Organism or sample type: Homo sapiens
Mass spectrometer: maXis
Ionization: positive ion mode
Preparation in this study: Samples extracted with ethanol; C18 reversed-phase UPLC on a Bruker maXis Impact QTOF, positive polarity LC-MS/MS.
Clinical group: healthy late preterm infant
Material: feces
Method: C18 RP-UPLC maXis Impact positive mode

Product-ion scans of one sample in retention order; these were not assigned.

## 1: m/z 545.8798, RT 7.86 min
89.0599:27 133.0868:53 144.0801:30 166.0917:28 177.1126:24 337.1057:100 338.1111:35

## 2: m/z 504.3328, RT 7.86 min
89.0613:7 133.0846:4 144.0776:7 177.1145:4 221.1384:3 333.1883:5 501.3794:100 501.8328:7 502.3177:4 502.3831:43 504.3298:95

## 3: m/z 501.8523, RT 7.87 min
89.0602:45 133.0855:100 177.1115:75 499.3831:44

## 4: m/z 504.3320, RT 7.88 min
89.0632:4 123.1191:4 133.0856:5 144.0764:4 177.1141:5 215.0231:3 375.1997:4 501.3779:100 501.8270:6 502.3821:38 504.3316:74

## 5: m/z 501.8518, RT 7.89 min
81.0688:59 89.0620:100 133.0871:75 144.0759:99 177.1119:58 197.0128:64 215.0229:80 333.1865:88

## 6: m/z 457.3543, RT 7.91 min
133.0890:5 135.1200:5 149.0596:6 191.1809:4 245.2295:5 325.2919:3 367.2006:10 455.3336:4 457.3528:100

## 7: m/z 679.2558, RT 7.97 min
337.1064:52 338.1092:10 365.1377:100 366.1408:21 367.1442:2 367.1947:7 677.4866:7

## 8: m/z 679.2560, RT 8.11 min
337.1059:48 338.1105:12 365.1378:100 366.1415:21

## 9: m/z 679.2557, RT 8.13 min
337.1062:57 338.1120:13 365.1372:100 366.1420:24 367.1428:3

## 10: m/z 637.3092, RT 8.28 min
147.1162:11 161.1331:2 239.0492:5 295.1119:3 337.0251:29 338.0289:3 393.0890:41 394.0900:7 469.1194:6 525.1826:30 526.1871:13 527.1899:3 581.2440:100 582.2506:29 583.2515:6 637.3096:43

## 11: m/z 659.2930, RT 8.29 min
133.0885:4 337.1010:9 345.2071:4 657.4576:17 659.2912:100

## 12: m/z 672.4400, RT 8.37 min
89.0605:5 133.0855:8 144.0767:5 177.1128:5 188.1047:7 283.2684:4 337.1065:6 365.1393:4 669.4387:5 670.4440:4 672.4400:100

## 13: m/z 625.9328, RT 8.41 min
477.9934:3 478.9958:3 540.0065:5 541.0118:8 559.0218:3 622.0323:23 623.0346:100 624.0366:17

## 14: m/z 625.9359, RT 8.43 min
475.9984:2 477.9926:3 478.9939:3 540.0071:6 541.0126:7 558.0157:2 559.0221:3 622.0323:26 623.0354:100 624.0367:17

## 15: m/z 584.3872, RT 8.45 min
89.0612:7 133.0851:5 177.1163:4 337.1057:6 365.1316:3 558.0172:4 582.3948:3 584.3869:100

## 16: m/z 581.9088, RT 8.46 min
133.0866:86 177.1120:100 337.1087:92 438.2490:43

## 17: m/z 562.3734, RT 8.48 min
177.1136:7 337.1083:8 559.4210:6 562.3719:100

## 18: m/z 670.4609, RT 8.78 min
282.2858:8 298.2795:6 337.1064:5 650.6224:5 670.4607:100

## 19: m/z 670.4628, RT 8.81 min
175.1318:5 186.1222:6 283.2656:6 337.1082:11 365.1456:5 447.2937:6 650.6472:7 670.4617:100

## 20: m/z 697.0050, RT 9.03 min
117.0921:55 313.1991:59 337.1053:92 365.1337:47 505.3346:61 693.4742:100

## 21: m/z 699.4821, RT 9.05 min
117.0917:6 175.1310:7 184.0723:25 337.1145:7 505.3338:5 699.4839:100

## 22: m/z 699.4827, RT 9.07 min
81.0721:6 117.0918:6 184.0749:32 186.0797:7 337.1086:9 384.3243:7 447.2909:7 505.3406:5 699.4806:100

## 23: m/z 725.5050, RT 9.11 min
81.0332:7 117.0913:7 175.1354:14 184.0721:26 185.0759:7 186.1261:13 233.1771:6 337.1025:7 351.2207:9 389.2565:12 409.2699:10 409.7725:8 438.7919:8 447.2982:19 467.3066:19 496.3318:8 505.3328:8 563.3715:7 621.4211:14 679.4543:9 680.4637:7 723.3821:6 725.4996:100

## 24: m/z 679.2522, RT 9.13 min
337.1064:50 338.1110:11 365.1375:100 366.1401:19 367.1444:3

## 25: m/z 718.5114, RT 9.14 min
87.0417:4 117.0915:8 157.1052:4 157.1231:6 175.1310:11 184.0737:100 185.0761:5 215.1506:3 233.1764:4 351.2212:4 380.2458:5 389.2485:7 409.2670:6 438.2888:9 447.2945:17 467.3061:9 467.8073:6 496.3327:10 497.3371:4 505.3347:8 525.8512:5 545.3611:4 554.3738:4 563.3744:6 583.4012:4 612.4199:4 621.4106:6 679.4654:6

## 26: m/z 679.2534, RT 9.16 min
337.1058:47 338.1094:9 365.1374:100 366.1403:20 367.1447:3

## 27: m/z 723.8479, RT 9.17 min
117.0925:5 175.1335:4 184.0739:100 185.0764:9 186.1230:4 233.1721:3 380.2458:10 389.2528:5 409.2697:5 409.7743:5 438.2895:11 438.8018:3 447.2921:6 467.3156:6 495.3371:4 505.3349:7 525.3558:9 554.3771:8 554.8885:3 563.3782:6 593.3323:4 621.4181:7 679.4577:4 680.4772:4 720.5538:4 721.5652:6

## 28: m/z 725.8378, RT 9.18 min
117.0930:5 157.1041:6 175.1328:10 184.0759:18 186.0806:7 233.1786:6 322.2086:5 331.2073:5 337.1056:6 380.2469:5 389.2543:10 409.2695:9 438.2906:11 438.7927:7 447.2959:10 467.3084:8 467.8141:5 496.3359:10 496.8334:5 505.3251:7 554.3672:8 554.8747:8 563.3818:9 612.4191:5 621.4173:8 679.4641:9 680.4778:4 725.8377:100

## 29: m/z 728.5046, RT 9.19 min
117.0921:6 125.0005:4 175.1312:4 184.0096:3 184.0737:100 185.0787:5 244.1673:3 337.1028:3 365.1375:3 447.2970:5 679.4669:3 724.7248:3 725.5034:76 725.8359:81 726.1666:62 726.5075:33 726.7715:3 726.8448:17 728.5048:80

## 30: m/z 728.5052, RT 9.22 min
86.1006:3 117.0909:5 125.0004:3 157.1026:3 175.1316:3 184.0737:100 185.0785:6 233.1749:3 337.1098:4 371.2372:2 389.2463:3 447.2869:4 505.3447:5 506.3444:2 621.4253:4 679.4714:2 680.4659:3 725.5009:69 725.8368:63 726.1734:70 726.5048:22 726.8386:10 728.5006:83

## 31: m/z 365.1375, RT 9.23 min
105.0340:6 184.0734:4 243.0979:10 365.1372:100

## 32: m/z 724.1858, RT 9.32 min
115.0769:6 117.0930:7 157.1058:7 175.1316:11 184.0749:100 185.0779:12 186.1260:13 233.1786:7 244.1642:8 313.2019:8 337.1029:10 371.2487:7 380.2407:7 389.2507:12 409.2679:8 409.7676:8 429.2831:7 438.2890:17 447.2916:32 467.3087:16 496.3307:9 496.8345:7 525.3560:9 563.3683:6 621.4266:11 679.4755:12 680.4679:6 721.5607:11

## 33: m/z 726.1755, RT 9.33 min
99.0835:6 117.0910:7 175.1329:9 184.0743:46 186.1244:7 233.1733:5 313.1980:6 337.1068:5 380.2492:9 389.2531:6 409.2652:12 438.2908:17 438.7922:6 447.2924:11 467.3116:10 467.8136:7 496.3323:7 496.8273:13 505.3492:7 525.3542:8 545.3685:6 554.3756:6 563.3862:8 583.3999:5 621.4181:6 679.4641:9 724.3948:6 726.1722:100

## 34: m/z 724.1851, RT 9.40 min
108.0882:7 117.0921:12 157.1223:6 175.1340:15 184.0734:100 185.0763:6 233.1770:8 313.1978:8 351.2318:7 371.2441:7 380.2441:9 380.7480:6 389.2542:10 409.2722:13 409.7705:9 438.2903:24 438.7905:9 447.2936:16 467.3124:18 496.3325:10 505.3299:7 525.3521:15 563.3779:10 612.9149:8 621.4241:10 679.4609:12 680.4730:8 721.5555:7

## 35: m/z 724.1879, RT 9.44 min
99.0838:8 117.0917:12 175.1350:15 184.0738:100 186.1244:19 215.1459:9 233.1758:9 313.1987:10 331.2169:12 337.1075:8 380.2481:21 389.2536:24 409.2704:18 409.7748:9 438.2881:26 438.7927:13 447.2951:23 448.2988:10 467.3123:24 467.8055:15 496.3362:15 496.8360:10 505.3417:12 506.3462:8 554.3758:10 563.3782:17 621.4226:19 721.5540:10

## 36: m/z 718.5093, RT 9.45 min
108.0871:8 117.0914:26 175.1343:24 184.0732:100 186.1239:10 233.1746:14 262.2525:11 263.2580:10 313.1980:9 351.2288:9 371.2426:10 380.2460:14 389.2547:22 409.2688:24 438.2888:18 438.7952:15 447.2959:19 467.3124:24 467.8162:13 496.3305:18 496.8380:9 505.3371:22 525.3498:16 525.8568:11 554.3781:11 563.3807:14 621.4140:10 679.4618:11

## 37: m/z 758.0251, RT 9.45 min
86.0979:2 117.0913:3 184.0745:94 185.0780:7 186.1241:3 204.0885:3 313.1934:3 371.2473:2 389.2473:4 445.2327:4 447.2929:4 505.3418:3 563.3715:5 621.4149:5 679.4633:3 738.4766:2 756.5211:11 758.0259:100

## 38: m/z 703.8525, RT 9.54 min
87.0456:17 99.0788:5 117.0915:24 175.1343:16 176.1351:6 184.0745:67 185.0732:5 204.0867:5 223.0632:4 233.1774:7 264.2704:7 278.9997:4 282.2802:5 299.0592:5 337.1067:9 355.0704:5 356.0723:4 365.1353:100 366.1424:17 381.0371:4

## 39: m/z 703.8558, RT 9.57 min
87.0441:11 99.0840:7 108.0866:7 115.0740:9 117.0915:18 118.0954:6 157.1265:7 167.0573:6 175.1365:14 184.0747:74 185.0771:6 223.0633:11 233.1816:7 278.9989:5 285.0135:8 299.0632:14 300.0602:6 301.0625:7 337.0991:8 355.0712:35 356.0679:11 357.0674:6 359.0288:17 360.0314:6 365.1381:100 366.1404:20 371.1021:11 429.0872:8

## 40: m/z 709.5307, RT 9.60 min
59.0468:3 81.0322:4 87.0451:7 99.0794:5 108.0859:9 117.0911:11 137.1064:4 138.0570:3 166.1285:3 175.1339:11 184.0742:24 233.1757:6 262.2512:3 279.0062:4 280.2605:3 331.2069:3 337.0998:3 365.1368:100 366.1410:22 389.2561:4 429.2885:3 447.2937:6 448.3066:3 505.3395:4 563.3665:5 679.4634:3 706.4999:4 707.5071:4

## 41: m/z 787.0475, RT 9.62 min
81.0324:2 99.0810:4 108.0876:5 117.0913:4 137.1087:3 157.1047:4 175.1335:5 184.0732:36 185.0766:5 186.1249:2 215.1454:3 233.1747:6 331.2090:2 337.1104:4 389.2522:5 445.2367:3 447.2929:6 503.3165:2 505.3343:8 563.3788:5 603.4135:2 621.4272:3 679.4628:6 681.4698:2 737.5045:3 784.5842:2 785.5389:4 787.0452:100

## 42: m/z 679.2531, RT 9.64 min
138.0563:4 184.0753:3 204.0949:2 264.2701:2 337.1060:50 338.1097:9 365.1376:100 366.1407:24 367.1406:5

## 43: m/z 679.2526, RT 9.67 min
138.0544:4 264.2691:3 337.1059:56 338.1092:7 339.1194:3 365.1366:100 366.1404:23 367.1432:3

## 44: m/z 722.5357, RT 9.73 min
87.0461:15 115.0750:15 117.0917:26 157.1033:21 175.1328:24 184.0733:100 186.1229:18 233.1794:18 351.2303:18 371.2400:19 380.2471:43 380.7399:19 389.2487:23 409.2643:24 438.2906:40 438.7879:27 439.2968:18 447.2919:28 467.3222:24 467.8122:31 496.3373:23 496.8316:24 505.3412:27 525.8507:27 554.3803:21 563.3753:39 583.8936:16 679.4606:46

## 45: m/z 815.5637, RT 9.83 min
115.0769:2 117.0925:7 175.1333:4 184.0750:5 186.1254:3 233.1738:2 331.2082:3 337.1011:3 389.2485:5 447.2935:5 505.3295:3 563.3774:6 621.4221:6 622.4177:2 679.4603:6 680.4663:2 737.5060:5 815.5632:100

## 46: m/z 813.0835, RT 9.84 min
117.0905:100 157.1180:29 175.1312:61 184.0739:75 186.1255:63 233.1742:57 313.2014:31 337.1089:28 389.2556:72 447.2930:67 505.3408:46 563.3757:57 564.3767:25 621.4133:70 622.4188:31 679.4618:36 737.5076:47

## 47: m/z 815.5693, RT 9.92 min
175.1362:6 186.1246:8 447.2907:5 563.3792:6 621.4167:7 679.4604:6 815.5659:100

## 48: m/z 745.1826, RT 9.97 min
99.0803:4 117.0936:4 157.1044:4 175.1312:6 184.0760:5 262.2548:8 351.2260:4 380.2455:4 389.2553:4 409.2705:7 429.2914:4 438.2874:9 438.7897:4 447.3041:4 467.3128:6 467.8153:6 496.3325:6 496.8313:8 505.3367:3 525.3572:7 525.8488:5 545.5103:4 563.3766:7 583.4007:4 621.4247:7 679.4565:8 737.5090:6 745.1830:100

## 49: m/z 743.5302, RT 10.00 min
99.0810:48 115.0754:58 117.0911:53 157.1238:42 175.1351:54 186.1264:71 215.1481:55 262.2531:92 342.2237:39 380.2466:53 380.7506:43 387.2374:40 389.2536:63 409.2670:95 409.7758:46 438.2899:100 447.2908:84 467.3090:99 467.8101:48 496.3231:75 496.8380:53 505.3383:63 554.3802:69 563.3750:48 583.3967:79 621.4286:51 679.4537:47 737.5046:71

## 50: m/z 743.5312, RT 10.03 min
117.0917:49 157.1244:31 166.1274:32 175.1341:51 184.0739:41 186.1225:38 233.1751:53 262.2550:94 322.2083:32 351.2286:39 380.2528:44 380.7518:46 389.2575:59 409.2717:52 438.2872:32 438.7858:41 447.2996:83 448.3011:29 467.3125:69 496.3363:100 496.8293:35 505.3360:54 525.3447:55 554.3682:44 563.3801:52 621.4136:68 679.4649:67 737.5021:41

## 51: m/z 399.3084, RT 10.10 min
115.9652:6 117.9599:5 136.0494:5 137.0602:29 138.0675:8 149.0512:5 177.0922:22 245.9407:5 396.4601:7 399.3116:100
